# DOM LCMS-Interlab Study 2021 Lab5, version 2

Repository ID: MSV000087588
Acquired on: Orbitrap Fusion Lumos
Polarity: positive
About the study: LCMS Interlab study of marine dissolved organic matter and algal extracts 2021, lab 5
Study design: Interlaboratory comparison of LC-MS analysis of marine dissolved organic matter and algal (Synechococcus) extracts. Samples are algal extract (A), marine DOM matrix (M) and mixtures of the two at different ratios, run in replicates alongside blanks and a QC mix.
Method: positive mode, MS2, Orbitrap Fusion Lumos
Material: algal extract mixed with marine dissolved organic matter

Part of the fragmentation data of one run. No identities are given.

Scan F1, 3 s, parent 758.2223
M/Z: 167.055; 239.094; 299.062; 344.976; 355.070; 359.028; 415.037; 429.090; 503.108; 758.223
RA: 243; 196; 999; 184; 224; 436; 177; 296; 363; 167

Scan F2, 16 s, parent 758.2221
M/Z: 149.045; 167.055; 225.043; 239.094; 299.061; 355.070; 359.028; 415.037; 429.088; 503.107
RA: 126; 214; 122; 161; 999; 259; 446; 170; 255; 241

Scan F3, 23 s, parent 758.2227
M/Z: 149.045; 167.055; 225.043; 281.051; 299.062; 355.070; 359.028; 415.036; 429.088; 503.108
RA: 164; 233; 214; 195; 999; 211; 364; 234; 212; 240

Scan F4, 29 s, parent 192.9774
M/Z: 87.993; 100.024; 101.025; 105.003; 106.004; 107.960; 128.019; 129.020; 164.982; 192.977
RA: 179; 189; 361; 158; 265; 140; 427; 896; 132; 999

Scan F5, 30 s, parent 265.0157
M/Z: 116.988; 134.999; 144.983; 162.994; 172.978; 182.963; 190.989; 200.973; 218.984; 241.999
RA: 15; 22; 12; 44; 42; 14; 204; 111; 999; 30

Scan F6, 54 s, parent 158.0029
M/Z: 57.070; 63.002; 78.997; 84.044; 97.007; 98.060; 106.992; 111.968; 112.075; 125.002
RA: 30; 31; 272; 33; 999; 80; 429; 42; 40; 852

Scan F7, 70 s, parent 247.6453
M/Z: 60.044; 84.044; 96.044; 126.054; 144.065; 156.065; 170.080; 230.102; 230.117; 232.123
RA: 521; 780; 539; 816; 558; 541; 595; 763; 526; 999

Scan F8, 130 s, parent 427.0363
M/Z: 212.055; 213.087; 241.118; 244.081; 269.113; 271.129; 285.108; 299.123; 300.131; 427.035
RA: 17; 19; 18; 20; 366; 160; 26; 49; 21; 999

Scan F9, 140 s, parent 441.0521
M/Z: 223.107; 226.071; 258.097; 271.092; 283.129; 285.144; 299.123; 313.139; 314.147; 441.051
RA: 20; 21; 20; 20; 340; 176; 33; 58; 21; 999

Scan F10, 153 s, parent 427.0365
M/Z: 212.055; 241.118; 244.081; 257.077; 269.113; 271.129; 285.108; 299.123; 300.131; 427.036
RA: 20; 18; 22; 19; 339; 163; 30; 57; 24; 999

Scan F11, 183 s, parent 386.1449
M/Z: 102.055; 305.102; 323.112; 333.097; 333.133; 351.107; 351.143; 368.133; 369.118; 369.154
RA: 298; 530; 473; 522; 451; 999; 417; 349; 789; 272

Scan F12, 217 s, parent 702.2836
M/Z: 144.066; 150.056; 182.082; 210.077; 255.099; 269.115; 642.267; 670.262; 684.278; 702.289
RA: 999; 235; 591; 321; 434; 274; 402; 578; 238; 576

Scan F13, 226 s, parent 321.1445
M/Z: 173.096; 201.091; 215.071; 215.107; 261.125; 275.092; 289.119; 303.135; 304.119; 321.146
RA: 99; 100; 108; 113; 135; 95; 173; 172; 139; 999

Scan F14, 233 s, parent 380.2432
M/Z: 120.081; 176.091; 302.103; 320.113; 334.129; 348.107; 348.162; 362.124; 362.161; 380.243
RA: 17; 17; 32; 25; 28; 21; 18; 42; 42; 999

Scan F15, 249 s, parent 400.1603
M/Z: 305.102; 319.117; 337.128; 347.112; 350.124; 351.103; 365.123; 365.159; 368.134; 383.133
RA: 281; 449; 649; 378; 264; 356; 999; 461; 309; 694

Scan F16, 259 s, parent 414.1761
M/Z: 301.107; 333.133; 347.112; 351.144; 361.128; 379.102; 379.138; 397.113; 397.149; 414.171
RA: 287; 481; 306; 412; 595; 406; 999; 320; 687; 500

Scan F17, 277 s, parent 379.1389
M/Z: 259.096; 269.117; 273.112; 301.107; 315.123; 333.133; 347.123; 347.160; 361.128; 379.140
RA: 370; 326; 340; 407; 412; 329; 411; 326; 511; 999

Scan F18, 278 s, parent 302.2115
M/Z: 214.159; 229.182; 242.081; 243.101; 259.055; 267.122; 286.046; 287.050; 288.052; 302.211
RA: 71; 164; 7; 7; 17; 9; 23; 320; 15; 999

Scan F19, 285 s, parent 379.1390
M/Z: 213.091; 227.106; 255.101; 259.096; 273.112; 301.107; 315.123; 333.133; 361.128; 379.140
RA: 289; 291; 273; 298; 402; 425; 336; 344; 338; 999

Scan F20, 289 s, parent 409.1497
M/Z: 243.101; 303.122; 331.118; 345.133; 349.129; 363.144; 373.128; 377.133; 391.140; 409.152
RA: 363; 372; 394; 439; 331; 399; 339; 462; 509; 999

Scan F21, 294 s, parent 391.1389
M/Z: 225.091; 239.106; 267.101; 285.112; 313.107; 331.118; 345.133; 373.129; 373.166; 391.140
RA: 232; 239; 258; 276; 273; 265; 236; 344; 295; 999

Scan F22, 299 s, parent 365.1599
M/Z: 227.106; 241.122; 245.117; 259.096; 287.128; 301.143; 319.154; 333.145; 347.149; 365.161
RA: 424; 471; 452; 512; 514; 428; 456; 427; 635; 999

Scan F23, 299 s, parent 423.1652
M/Z: 271.096; 285.112; 327.123; 345.134; 359.149; 373.130; 391.112; 391.147; 405.157; 423.169
RA: 251; 321; 316; 339; 282; 286; 496; 478; 497; 999

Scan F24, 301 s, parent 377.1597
M/Z: 271.096; 271.133; 285.112; 299.091; 299.128; 313.143; 331.117; 331.154; 359.149; 377.162
RA: 403; 302; 300; 273; 374; 299; 288; 333; 485; 999

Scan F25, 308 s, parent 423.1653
M/Z: 257.117; 285.112; 299.128; 327.122; 345.134; 359.149; 377.160; 391.147; 405.156; 423.169
RA: 244; 249; 281; 315; 334; 274; 252; 365; 461; 999

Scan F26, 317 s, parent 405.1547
M/Z: 281.117; 285.112; 299.128; 327.123; 341.138; 345.134; 359.149; 373.130; 387.145; 405.157
RA: 184; 184; 251; 330; 195; 287; 281; 210; 330; 999

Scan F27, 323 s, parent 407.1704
M/Z: 269.117; 297.112; 301.143; 311.127; 329.138; 347.113; 361.128; 361.165; 389.161; 407.172
RA: 282; 288; 327; 279; 473; 319; 285; 295; 435; 999

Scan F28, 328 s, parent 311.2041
M/Z: 107.085; 109.101; 191.070; 205.086; 233.080; 233.117; 237.166; 251.091; 251.106; 311.203
RA: 126; 146; 132; 131; 123; 124; 124; 126; 127; 999

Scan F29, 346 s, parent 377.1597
M/Z: 239.106; 257.117; 271.133; 285.112; 299.128; 317.138; 331.154; 345.144; 359.149; 377.161
RA: 259; 273; 303; 263; 367; 346; 308; 322; 424; 999

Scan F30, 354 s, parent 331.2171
M/Z: 211.111; 225.090; 225.127; 253.122; 257.117; 271.096; 271.132; 285.148; 313.143; 331.216
RA: 55; 50; 55; 55; 61; 86; 91; 55; 60; 999

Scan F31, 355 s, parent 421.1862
M/Z: 315.123; 325.143; 343.118; 343.154; 361.128; 375.144; 389.125; 389.162; 403.176; 421.188
RA: 346; 279; 354; 364; 375; 284; 283; 277; 464; 999

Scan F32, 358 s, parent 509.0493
M/Z: 150.067; 151.075; 276.972; 417.154; 431.171; 459.168; 474.182; 477.140; 477.179; 491.193
RA: 192; 120; 999; 73; 58; 61; 58; 71; 98; 107

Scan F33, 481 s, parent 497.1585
M/Z: 81.070; 93.070; 95.085; 107.085; 119.085; 133.101; 147.117; 149.096; 289.216; 497.158
RA: 115; 143; 117; 145; 123; 93; 88; 105; 106; 999

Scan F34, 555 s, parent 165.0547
M/Z: 79.054; 92.025; 95.049; 105.045; 107.013; 107.049; 122.036; 135.044; 150.031; 165.055
RA: 33; 19; 61; 24; 168; 23; 322; 33; 234; 999

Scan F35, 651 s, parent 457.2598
M/Z: 81.070; 95.085; 107.085; 109.065; 109.101; 119.085; 121.101; 425.267; 439.287; 457.259
RA: 40; 70; 44; 39; 49; 46; 39; 51; 55; 999

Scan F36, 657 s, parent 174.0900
M/Z: 52.018; 65.026; 79.041; 92.037; 93.044; 106.052; 132.056; 133.063; 147.079; 174.090
RA: 29; 111; 25; 638; 28; 123; 151; 999; 51; 405

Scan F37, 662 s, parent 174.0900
M/Z: 52.018; 65.026; 92.037; 106.052; 132.055; 133.063; 134.071; 147.079; 159.066; 174.090
RA: 22; 124; 769; 137; 143; 999; 27; 65; 25; 516

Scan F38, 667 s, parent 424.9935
M/Z: 69.070; 81.069; 109.101; 121.101; 123.116; 247.148; 250.135; 382.947; 409.969; 424.993
RA: 21; 31; 35; 21; 23; 27; 26; 18; 27; 999

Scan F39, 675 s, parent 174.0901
M/Z: 52.018; 65.026; 79.041; 92.037; 106.052; 132.055; 133.063; 134.071; 147.079; 174.090
RA: 25; 149; 27; 999; 153; 157; 970; 27; 80; 652

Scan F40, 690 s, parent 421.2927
M/Z: 95.085; 97.101; 109.101; 121.101; 149.096; 175.074; 229.122; 389.403; 401.273; 421.292
RA: 53; 52; 84; 58; 61; 56; 55; 54; 60; 999

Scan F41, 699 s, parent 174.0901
M/Z: 52.018; 65.026; 92.037; 106.052; 132.055; 133.063; 134.071; 147.079; 159.066; 174.090
RA: 36; 153; 999; 132; 135; 820; 28; 70; 24; 418

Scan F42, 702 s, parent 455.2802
M/Z: 95.085; 97.101; 98.012; 109.101; 111.839; 119.085; 121.101; 133.101; 149.132; 455.280
RA: 40; 35; 44; 53; 40; 48; 63; 45; 38; 999

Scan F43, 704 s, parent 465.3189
M/Z: 69.070; 79.068; 93.081; 95.085; 125.848; 219.994; 227.165; 295.300; 345.300; 465.318
RA: 15; 17; 16; 20; 16; 15; 16; 18; 22; 999

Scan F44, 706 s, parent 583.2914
M/Z: 143.053; 425.511; 439.479; 491.357; 511.986; 583.291
RA: 53; 68; 65; 70; 72; 999

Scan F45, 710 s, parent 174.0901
M/Z: 52.018; 65.026; 79.041; 92.037; 106.052; 132.055; 133.063; 134.071; 147.079; 174.090
RA: 27; 166; 24; 999; 134; 125; 836; 26; 75; 621

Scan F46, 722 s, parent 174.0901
M/Z: 52.018; 65.026; 92.037; 106.052; 132.055; 133.063; 134.071; 147.079; 159.066; 174.090
RA: 35; 152; 999; 130; 118; 792; 24; 74; 20; 579

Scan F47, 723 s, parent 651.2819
M/Z: 266.260; 334.343; 420.857; 491.243; 564.273; 564.321; 577.245; 591.261; 615.837; 651.281
RA: 26; 26; 29; 97; 806; 50; 51; 64; 28; 999

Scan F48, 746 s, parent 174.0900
M/Z: 52.018; 65.026; 92.037; 106.052; 132.056; 133.063; 134.071; 147.079; 159.066; 174.090
RA: 29; 152; 999; 134; 121; 756; 20; 80; 22; 610

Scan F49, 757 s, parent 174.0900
M/Z: 52.018; 65.026; 92.037; 106.052; 132.055; 133.063; 134.071; 147.079; 159.066; 174.090
RA: 23; 145; 999; 139; 102; 765; 19; 81; 21; 656

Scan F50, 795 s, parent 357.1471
M/Z: 91.057; 257.232; 287.006; 357.147
RA: 93; 38; 48; 999

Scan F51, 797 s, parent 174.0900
M/Z: 52.018; 65.026; 92.037; 106.052; 132.055; 133.063; 134.071; 147.079; 159.066; 174.090
RA: 30; 158; 999; 118; 115; 600; 17; 59; 20; 416

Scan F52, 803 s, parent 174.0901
M/Z: 52.018; 65.026; 92.037; 106.052; 132.055; 133.063; 134.071; 147.079; 159.066; 174.090
RA: 27; 154; 999; 135; 112; 682; 21; 72; 23; 539

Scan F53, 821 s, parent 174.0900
M/Z: 52.018; 65.026; 92.037; 106.052; 132.055; 133.063; 134.071; 147.079; 159.066; 174.090
RA: 26; 151; 999; 132; 102; 743; 19; 85; 20; 699

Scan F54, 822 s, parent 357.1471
M/Z: 82.069; 82.908; 172.960; 177.001; 210.853; 266.125; 273.714; 286.068; 287.007; 357.147
RA: 113; 110; 113; 116; 110; 117; 113; 126; 130; 999

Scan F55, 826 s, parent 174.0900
M/Z: 52.018; 65.026; 79.041; 92.037; 106.052; 132.055; 133.063; 134.071; 147.079; 174.090
RA: 25; 155; 19; 999; 124; 118; 701; 20; 70; 502

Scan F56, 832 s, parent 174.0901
M/Z: 52.018; 65.026; 92.037; 106.052; 132.055; 133.063; 134.071; 147.079; 159.066; 174.090
RA: 34; 146; 999; 124; 107; 655; 25; 55; 21; 444

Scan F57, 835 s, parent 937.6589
M/Z: 144.112; 252.121; 284.994; 681.419; 735.539; 842.973; 937.658
RA: 5; 7; 7; 53; 113; 7; 999

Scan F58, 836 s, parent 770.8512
M/Z: 90.976; 158.964; 226.951; 294.938; 312.832; 362.926; 419.735; 430.914; 583.255; 689.517
RA: 125; 323; 999; 48; 34; 214; 32; 197; 52; 39

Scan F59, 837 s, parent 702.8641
M/Z: 90.977; 91.920; 110.085; 158.965; 226.953; 294.941; 328.674; 362.929; 430.917; 689.116
RA: 211; 20; 19; 411; 999; 66; 20; 277; 176; 24

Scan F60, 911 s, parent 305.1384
M/Z: 163.885; 173.869; 191.880; 208.883; 226.893; 235.870; 253.880; 264.873; 276.896; 305.137
RA: 328; 249; 440; 209; 187; 182; 999; 140; 123; 109

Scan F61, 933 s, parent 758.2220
M/Z: 167.055; 225.043; 239.095; 299.062; 344.976; 355.070; 359.028; 415.037; 429.089; 503.108
RA: 226; 218; 227; 999; 154; 256; 475; 202; 298; 307

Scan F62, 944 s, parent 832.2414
M/Z: 167.055; 221.084; 225.043; 239.094; 285.010; 299.062; 344.977; 355.070; 359.028; 415.038
RA: 197; 135; 135; 429; 255; 627; 133; 999; 285; 133

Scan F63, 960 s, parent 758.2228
M/Z: 167.055; 225.043; 239.094; 281.050; 299.062; 355.070; 359.028; 415.036; 429.088; 503.108
RA: 293; 231; 238; 169; 999; 307; 477; 212; 195; 225

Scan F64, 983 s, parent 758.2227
M/Z: 167.055; 239.095; 281.052; 299.062; 355.070; 359.028; 415.037; 429.088; 503.108; 758.223
RA: 256; 191; 185; 999; 229; 473; 253; 318; 361; 196

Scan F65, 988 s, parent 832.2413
M/Z: 167.055; 221.084; 239.095; 285.009; 299.061; 355.070; 359.029; 415.037; 429.090; 503.108
RA: 281; 164; 465; 262; 753; 999; 273; 145; 168; 156

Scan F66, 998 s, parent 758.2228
M/Z: 149.044; 167.055; 225.043; 239.095; 299.061; 355.070; 359.028; 415.037; 429.088; 503.107
RA: 186; 308; 220; 177; 999; 299; 529; 254; 375; 335

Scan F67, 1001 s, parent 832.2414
M/Z: 167.055; 225.042; 239.095; 285.009; 299.061; 355.070; 359.028; 373.080; 415.036; 429.089
RA: 186; 223; 390; 284; 703; 999; 339; 105; 218; 143

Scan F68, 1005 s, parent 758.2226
M/Z: 167.055; 225.043; 239.095; 281.051; 299.062; 355.069; 359.028; 415.036; 429.088; 503.107
RA: 235; 164; 241; 135; 999; 238; 549; 173; 274; 342

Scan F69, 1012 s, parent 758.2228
M/Z: 149.045; 167.055; 225.043; 239.095; 299.061; 355.070; 359.028; 415.037; 429.088; 503.108
RA: 193; 200; 207; 364; 999; 268; 544; 205; 274; 345
